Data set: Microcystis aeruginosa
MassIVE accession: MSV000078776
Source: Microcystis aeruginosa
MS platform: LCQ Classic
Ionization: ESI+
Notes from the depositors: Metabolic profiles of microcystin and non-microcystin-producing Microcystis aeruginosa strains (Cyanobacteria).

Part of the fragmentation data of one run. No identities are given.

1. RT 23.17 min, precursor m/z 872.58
peak,peak_mz,Rel. Int.
1,594.2069,333
2,593.1971,1000
3,592.2091,114
4,561.2375,10
5,534.2747,90
6,533.2488,307
7,520.1331,11

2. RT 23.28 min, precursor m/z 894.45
peak,peak_mz,Rel. Int.
1,817.3414,18
2,615.9895,218
3,614.9817,803
4,614.0945,117
5,583.3950,14
6,582.7854,37
7,570.0637,21
8,542.0299,11
9,540.1567,310
10,539.2334,1000
11,538.3207,13

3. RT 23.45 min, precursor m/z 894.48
peak,peak_mz,Rel. Int.
1,849.2031,11
2,616.0306,224
3,615.0131,1000
4,614.0599,188
5,583.6840,32
6,582.5188,52
7,581.6533,14
8,570.0831,28
9,540.1775,337
10,539.2085,956
11,538.3547,14

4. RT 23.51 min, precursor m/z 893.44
peak,peak_mz,Rel. Int.
1,615.9390,33
2,614.9060,591
3,613.9767,126
4,582.3473,33
5,578.7655,12
6,570.1879,22
7,540.2368,27
8,539.2094,1000
9,538.5967,31

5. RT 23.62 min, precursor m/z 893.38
peak,peak_mz,Rel. Int.
1,615.9141,21
2,614.9373,629
3,614.1075,131
4,613.4562,13
5,583.0605,24
6,582.4012,35
7,569.9968,24
8,540.3066,32
9,539.1995,1000
10,538.5886,53

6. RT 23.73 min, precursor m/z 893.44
peak,peak_mz,Rel. Int.
1,820.0930,11
2,614.9447,674
3,613.9326,145
4,582.6833,50
5,570.1079,32
6,540.2484,53
7,539.1694,1000

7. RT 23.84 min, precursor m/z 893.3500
peak,peak_mz,Rel. Int.
1,849.3229,11
2,614.9357,574
3,613.8889,132
4,583.0466,19
5,581.8398,19
6,580.5557,19
7,570.0731,61
8,539.1755,1000
9,538.3761,13

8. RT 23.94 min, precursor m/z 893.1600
peak,peak_mz,Rel. Int.
1,845.7888,40
2,756.7101,244
3,614.6733,724
4,571.3484,119
5,539.1960,1000
6,449.1199,71

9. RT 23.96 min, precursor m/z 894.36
peak,peak_mz,Rel. Int.
1,758.3813,95
2,652.9012,69
3,632.2839,25
4,615.8987,88
5,614.9919,1000
6,614.3622,57
7,613.6804,109
8,541.1719,63
9,539.2288,669
10,486.5053,65

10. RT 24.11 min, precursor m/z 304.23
peak,peak_mz,Rel. Int.
1,213.1693,20
2,212.1221,1000
3,90.9917,304

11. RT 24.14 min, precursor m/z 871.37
peak,peak_mz,Rel. Int.
1,840.0907,13
2,594.0480,119
3,593.0952,1000
4,592.0333,43
5,561.0344,16
6,534.2708,37
7,533.2452,512
8,518.4675,28

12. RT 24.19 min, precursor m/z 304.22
peak,peak_mz,Rel. Int.
1,213.1319,38
2,212.0775,1000
3,91.0275,246
